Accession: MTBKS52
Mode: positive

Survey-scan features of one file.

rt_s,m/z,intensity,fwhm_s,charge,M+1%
964,571.487,3.1e1,4,-,-
964,129.990,2.6e1,12,-,-
964,103.961,2.4e1,6,-,-
965,672.645,9.6e1,5,-,-
965,605.590,9.6e1,8,-,-
965,493.461,2.9e1,4,-,-
965,186.982,2.9e1,10,-,-
965,631.605,7.9e1,4,-,-
966,596.613,1.3e2,27,-,-
966,616.584,1.2e2,6,-,-
966,593.582,1.2e2,7,-,-
966,662.660,1.1e2,8,-,-
966,511.508,4.4e1,7,-,-
966,141.987,3.9e1,8,-,-
966,733.715,3.0e1,4,-,-
966,562.545,1.3e2,9,-,-
966,652.664,7.8e1,5,-,-
966,144.985,7.5e1,7,-,-
966,532.496,6.8e1,10,-,-
966,657.626,4.1e1,5,-,-
966,772.775,2.7e1,6,-,-
966,724.759,2.6e1,3,-,-
967,536.524,1.2e2,9,-,-
967,676.670,1.1e2,9,-,-
967,652.680,9.4e1,5,-,-
967,577.552,8.4e1,4,-,-
967,711.681,3.8e1,5,-,-
967,548.523,1.3e2,10,-,-
967,144.989,9.1e1,10,-,-
967,589.556,7.4e1,13,-,-
967,558.508,5.8e1,5,1,53
967,158.974,5.6e1,4,-,-
967,530.467,4.3e1,4,-,-
967,223.998,2.6e1,6,-,-
967,136.029,2.3e1,8,-,-
967,784.764,1.9e1,5,-,-
968,638.660,1.2e2,6,-,-
968,624.647,1.2e2,6,-,-
968,539.547,6.5e1,5,-,-
968,494.468,6.1e1,6,-,-
968,698.655,4.1e1,3,-,-
968,713.679,3.2e1,5,-,-
968,519.486,3.1e1,5,-,-
968,721.727,2.8e1,5,-,-
968,421.347,2.3e1,6,-,-
968,522.502,1.0e2,2,-,-
968,676.683,9.9e1,14,-,-
968,508.494,7.9e1,5,-,-
968,689.692,4.9e1,4,-,-
968,601.276,3.9e1,8,-,-
969,560.523,8.6e1,5,-,-
969,512.522,8.3e1,8,-,-
969,666.679,6.6e1,4,-,-
969,100.509,5.2e1,7,-,-
969,567.567,1.0e2,12,-,-
969,526.544,9.7e1,9,-,-
969,674.663,9.6e1,9,-,-
969,659.632,6.0e1,3,-,-
969,612.644,4.5e1,3,-,-
970,602.573,1.3e2,22,-,-
970,570.569,6.3e1,5,-,-
970,690.687,8.2e1,9,-,-
970,518.468,3.8e1,4,-,-
970,492.457,3.5e1,3,-,-
970,499.511,3.0e1,4,-,-
970,103.958,2.6e1,9,-,-
970,142.995,2.3e1,7,-,-
971,290.219,1.3e2,4,-,-
971,338.347,1.2e2,4,-,-
971,607.596,1.0e2,9,-,-
971,621.625,9.1e1,8,-,-
971,523.511,5.8e1,4,-,-
971,494.461,5.8e1,6,-,-
971,184.993,5.7e1,12,-,-
971,561.516,5.1e1,6,-,-
971,719.720,2.8e1,4,-,-
971,646.632,1.2e2,5,-,-
971,588.554,1.1e2,11,-,-
971,510.501,1.0e2,9,-,-
971,633.632,8.4e1,3,-,-
971,549.529,7.3e1,5,-,-
971,563.533,6.9e1,13,-,-
971,603.573,6.6e1,4,-,-
971,656.609,6.6e1,6,-,-
971,441.310,2.2e1,7,-,-
972,630.598,1.3e2,15,-,-
972,617.587,7.8e1,14,-,-
972,718.705,5.6e1,11,-,-
972,732.743,4.2e1,8,-,-
972,670.633,6.8e1,12,-,-
972,704.717,5.0e1,6,-,-
973,648.655,1.3e2,8,-,-
973,508.488,7.6e1,7,-,-
973,661.643,7.1e1,17,-,-
973,746.752,3.0e1,5,-,-
973,113.017,1.9e1,2,-,-
973,664.677,1.1e2,8,-,-
973,678.675,8.7e1,4,-,-
973,567.573,8.0e1,3,-,-
973,338.343,4.6e1,3,-,-
973,579.284,2.4e1,4,-,-
973,429.304,1.8e1,4,-,-
974,574.545,1.0e2,6,-,-
974,684.644,6.3e1,10,-,-
974,714.696,6.0e1,4,-,-
974,140.995,3.4e1,6,-,-
974,650.657,1.2e2,6,-,-
974,579.573,9.2e1,7,-,-
974,565.554,8.3e1,9,-,-
974,704.698,7.0e1,12,-,-
974,362.933,4.3e1,5,-,-
975,616.584,1.2e2,3,-,-
975,534.508,8.6e1,7,-,-
975,660.638,1.0e2,5,-,-
975,549.515,5.4e1,4,-,-
975,555.577,5.3e1,7,-,-
975,639.651,4.8e1,6,-,-
975,182.962,1.7e1,4,-,-
976,636.632,1.2e2,5,-,-
976,144.988,9.8e1,26,-,-
976,619.604,9.7e1,8,-,-
976,674.676,9.7e1,10,-,-
976,569.577,7.6e1,4,-,-
976,544.490,3.8e1,5,-,-
976,658.632,1.0e2,9,-,-
976,642.613,8.4e1,6,-,-
976,686.661,7.6e1,5,1,63
976,643.584,5.7e1,3,-,-
976,547.501,5.4e1,8,-,-
976,484.479,4.7e1,4,-,-
976,744.808,2.3e1,4,-,-
977,581.589,9.8e1,9,-,-
977,666.681,8.9e1,4,-,-
977,628.584,7.7e1,11,-,-
977,532.497,6.7e1,4,-,-
977,587.535,5.5e1,5,-,-
977,226.960,1.2e2,20,-,-
977,336.331,1.2e2,6,-,-
977,678.694,9.2e1,8,-,-
977,647.632,8.9e1,4,-,-
977,518.341,2.2e1,4,-,-
978,524.523,1.2e2,14,-,-
978,593.582,1.0e2,13,-,-
978,572.529,5.9e1,10,-,-
978,533.485,4.1e1,5,-,-
978,713.670,3.7e1,9,-,-
978,362.940,3.5e1,4,-,-
978,571.480,2.5e1,5,-,-
978,623.624,9.0e1,17,-,-
978,663.654,7.8e1,5,-,-
978,665.676,7.0e1,3,-,-
978,714.699,4.7e1,4,-,-
978,498.905,3.3e1,6,-,-
978,773.775,2.4e1,4,-,-
979,540.555,1.1e2,8,-,-
979,672.652,7.8e1,5,-,-
979,607.296,7.6e1,3,-,-
979,670.620,7.1e1,6,-,-
979,725.700,2.9e1,4,-,-
980,551.539,8.6e1,19,-,-
980,659.626,6.6e1,5,-,-
980,537.526,6.0e1,4,-,-
980,497.496,3.2e1,3,-,-
980,662.665,1.2e2,11,-,-
980,574.538,9.9e1,9,-,-
980,546.508,6.6e1,5,-,-
981,635.628,8.8e1,8,-,-
981,671.634,5.7e1,9,-,-
981,657.610,5.6e1,8,-,-
981,535.519,5.2e1,3,-,-
981,660.652,1.1e2,13,-,-
981,643.603,5.6e1,7,-,-
982,674.660,9.5e1,10,1,70
982,144.984,8.8e1,6,-,-
982,556.579,7.4e1,6,-,-
982,645.624,6.8e1,7,-,-
982,712.679,5.6e1,3,-,-
982,265.971,5.2e1,4,-,-
982,449.384,2.1e1,5,-,-
982,616.585,1.1e2,5,-,-
982,338.333,3.7e1,3,-,-
982,470.463,3.7e1,4,-,-
982,472.489,2.1e1,5,-,-
983,646.634,1.2e2,16,-,-
983,650.657,1.2e2,4,-,-
983,560.526,9.8e1,5,-,-
983,563.539,6.1e1,2,-,-
983,698.655,4.6e1,4,-,-
983,521.490,4.4e1,5,-,-
983,599.533,4.2e1,4,-,-
983,774.769,2.5e1,4,-,-
983,100.509,2.1e1,10,-,-
983,540.544,8.6e1,5,-,-
983,670.632,7.1e1,7,-,-
983,665.683,5.9e1,4,-,-
983,681.706,3.7e1,4,-,-
983,598.503,3.5e1,5,-,-
984,688.667,8.1e1,4,-,-
984,586.554,5.6e1,3,-,-
984,184.992,4.3e1,7,-,-
984,758.785,2.5e1,5,-,-
984,788.791,1.6e1,5,-,-
984,678.687,9.9e1,7,-,-
984,633.612,9.6e1,7,-,-
984,631.592,8.2e1,7,-,-
984,642.604,7.4e1,9,-,-
984,577.553,7.3e1,3,-,-
984,689.665,6.1e1,3,-,-
984,696.691,4.9e1,5,-,-
984,667.608,4.3e1,6,-,-
985,610.615,1.3e2,7,-,-
985,579.570,9.7e1,10,-,-
985,539.537,7.2e1,11,-,-
985,768.719,3.1e1,4,-,-
985,722.758,2.3e1,5,-,-
985,593.576,1.1e2,5,-,-
985,565.552,1.0e2,9,-,-
985,656.620,7.1e1,9,-,-
985,520.482,6.1e1,5,-,-
985,657.618,5.7e1,7,-,-
985,365.115,3.7e1,7,-,-
986,646.642,1.2e2,4,-,-
986,588.554,1.1e2,19,-,-
986,574.530,8.6e1,7,-,-
986,688.680,8.3e1,3,-,-
986,637.662,7.6e1,4,-,-
986,508.489,6.4e1,6,-,-
986,601.554,5.7e1,8,-,-
986,653.660,5.5e1,4,-,-
986,413.266,4.1e1,6,-,-
986,481.437,1.9e1,3,-,-
986,226.958,1.2e2,8,-,-
986,609.615,1.1e2,6,-,-
986,103.957,2.8e1,4,-,-
987,512.521,7.3e1,3,-,-
987,430.917,6.1e1,5,-,-
987,413.281,4.8e1,4,-,-
987,497.486,3.3e1,8,-,-
987,136.023,2.7e1,3,-,-
987,662.652,1.2e2,4,-,-
987,593.587,1.1e2,18,-,-
987,676.685,9.3e1,6,-,-
987,144.984,9.0e1,6,-,-
987,614.572,8.1e1,19,-,-
987,700.670,7.2e1,5,-,-
987,728.729,5.1e1,7,-,-
987,102.092,2.4e1,16,-,-
988,630.604,1.1e2,8,-,-
988,672.646,8.6e1,6,-,-
988,611.609,6.7e1,4,-,-
988,338.343,4.2e1,7,-,-
988,548.521,9.6e1,10,-,-
988,581.587,9.1e1,3,-,-
988,677.683,7.6e1,4,-,-
988,617.581,6.3e1,6,-,-
988,643.605,5.8e1,5,-,-
988,521.480,4.0e1,3,-,-
989,522.512,9.4e1,14,-,-
989,158.973,8.5e1,8,-,-
989,506.475,5.7e1,5,-,-
989,639.643,5.6e1,5,-,-
989,745.627,3.1e1,5,-,-
989,470.472,2.6e1,5,-,-
989,486.514,2.5e1,6,-,-
989,456.460,2.3e1,4,-,-
989,537.901,1.7e1,4,-,-
989,628.589,8.3e1,7,-,-
989,591.548,5.4e1,4,-,-
989,756.759,2.8e1,3,-,-
989,355.303,2.4e1,5,-,-
990,676.672,9.9e1,4,-,-
990,659.630,8.2e1,5,-,-
990,712.679,3.8e1,5,-,-
990,158.970,7.7e1,23,-,-
990,700.540,2.5e1,6,-,-
990,170.096,1.5e1,4,-,-
990,770.710,1.4e1,4,-,-
991,610.619,1.2e2,4,-,-
991,610.193,7.6e1,5,-,-
991,658.618,1.1e2,4,-,-
991,619.596,9.5e1,5,-,-
991,615.558,7.2e1,6,-,-
991,600.560,7.2e1,4,-,-
991,508.482,6.1e1,5,-,-
991,498.497,5.6e1,3,-,-
991,773.742,4.1e1,5,-,-
991,468.460,2.9e1,4,-,-
992,596.609,1.3e2,9,-,-
992,524.523,1.2e2,20,-,-
992,616.578,1.0e2,4,-,-
992,652.673,8.9e1,4,-,-
992,589.555,8.6e1,11,-,-
992,656.608,7.9e1,9,-,-
992,532.491,6.8e1,9,-,-
992,541.538,4.2e1,5,-,-
992,638.644,1.2e2,5,-,-
992,650.658,1.2e2,6,-,-
992,586.544,6.4e1,10,-,-
992,546.496,6.0e1,6,-,-
992,504.455,3.8e1,7,-,-
992,782.727,1.8e1,6,-,-
993,538.536,1.2e2,13,-,-
993,609.625,9.2e1,4,-,-
993,633.609,8.5e1,5,-,-
993,585.484,2.5e1,5,-,-
993,617.568,9.1e1,6,-,-
993,147.941,2.0e1,4,-,-
994,158.973,7.4e1,4,-,-
994,615.574,6.2e1,7,-,-
994,691.676,5.9e1,5,-,-
994,569.478,3.6e1,3,-,-
994,536.523,1.1e2,12,-,-
994,644.626,1.0e2,4,-,-
994,551.536,6.8e1,6,-,-
994,503.434,2.8e1,4,-,-
994,489.407,2.5e1,7,-,-
995,593.572,9.5e1,6,-,-
995,494.474,6.1e1,4,-,-
995,641.585,4.9e1,6,-,-
995,506.483,4.4e1,5,-,-
995,674.671,1.0e2,9,-,-
995,595.602,9.2e1,8,-,-
995,510.513,7.4e1,10,-,-
995,600.543,6.9e1,4,-,-
995,687.649,6.0e1,4,-,-
995,407.344,3.0e1,4,-,-
995,838.832,2.6e1,4,-,-
995,103.955,2.4e1,11,-,-
996,676.690,8.9e1,5,-,-
996,598.531,4.8e1,6,-,-
996,492.466,4.1e1,12,-,-
996,146.986,3.9e1,10,-,-
996,497.496,3.2e1,4,-,-
996,619.604,9.3e1,5,-,-
996,665.659,6.1e1,4,-,-
996,555.569,4.6e1,5,-,-
997,540.546,9.3e1,4,-,-
997,623.628,9.1e1,10,-,-
997,692.721,7.5e1,4,-,-
997,549.526,6.2e1,8,-,-
997,802.817,2.8e1,4,-,-
997,636.637,1.3e2,6,-,-
997,660.654,1.0e2,5,-,-
997,714.680,5.7e1,5,-,-
997,525.524,5.7e1,8,-,-
997,698.639,4.2e1,3,-,-
997,788.709,1.6e1,5,-,-
998,664.684,1.1e2,5,-,-
998,605.596,8.8e1,3,-,-
998,640.648,6.6e1,4,-,-
998,469.927,3.0e1,5,-,-
999,617.579,9.3e1,4,-,-
999,690.690,8.5e1,20,-,-
999,689.659,6.6e1,9,-,-
999,697.655,3.7e1,3,-,-
999,548.522,9.1e1,5,-,-
999,508.493,6.9e1,11,-,-
999,531.429,4.5e1,3,-,-
1000,599.511,5.0e1,4,-,-
1000,758.767,3.4e1,4,-,-
1000,144.989,8.0e1,11,-,-
1000,659.632,7.3e1,7,-,-
1000,136.027,2.5e1,4,-,-
1001,581.588,9.1e1,5,-,-
1001,633.615,8.7e1,5,-,-
1001,736.768,3.5e1,4,-,-
1001,186.154,2.1e1,5,-,-
1001,568.582,1.3e2,4,1,40
1001,676.669,9.7e1,3,-,-
1001,692.702,7.6e1,4,-,-
1001,560.518,7.4e1,2,-,-
1001,406.335,6.2e1,5,-,-
1001,783.568,5.6e1,4,-,-
1002,610.629,1.2e2,15,-,-
1002,430.926,9.6e1,9,-,-
1002,619.603,9.5e1,5,-,-
1002,637.655,7.4e1,5,-,-
1002,496.486,6.8e1,11,-,-
1002,689.671,6.3e1,4,-,-
1002,542.557,4.3e1,4,-,-
1002,493.466,2.5e1,4,-,-
1002,538.548,1.1e2,4,-,-
1002,657.607,6.8e1,3,-,-
1002,714.695,6.3e1,8,-,-
1002,641.595,4.6e1,5,-,-
1002,747.690,3.0e1,4,-,-
1003,648.651,1.3e2,3,-,-
1003,562.538,1.2e2,11,-,-
1003,607.596,1.1e2,4,-,-
1003,630.602,1.1e2,8,-,-
1003,602.568,1.1e2,7,-,-
1003,623.618,9.0e1,5,-,-
1003,548.534,8.9e1,10,-,-
1003,677.685,6.7e1,4,-,-
1003,673.639,6.3e1,3,-,-
1003,720.719,6.2e1,4,-,-
1003,527.528,3.9e1,5,-,-
1003,760.741,3.7e1,5,-,-
1003,576.554,1.2e2,6,-,-
1003,577.544,9.4e1,10,-,-
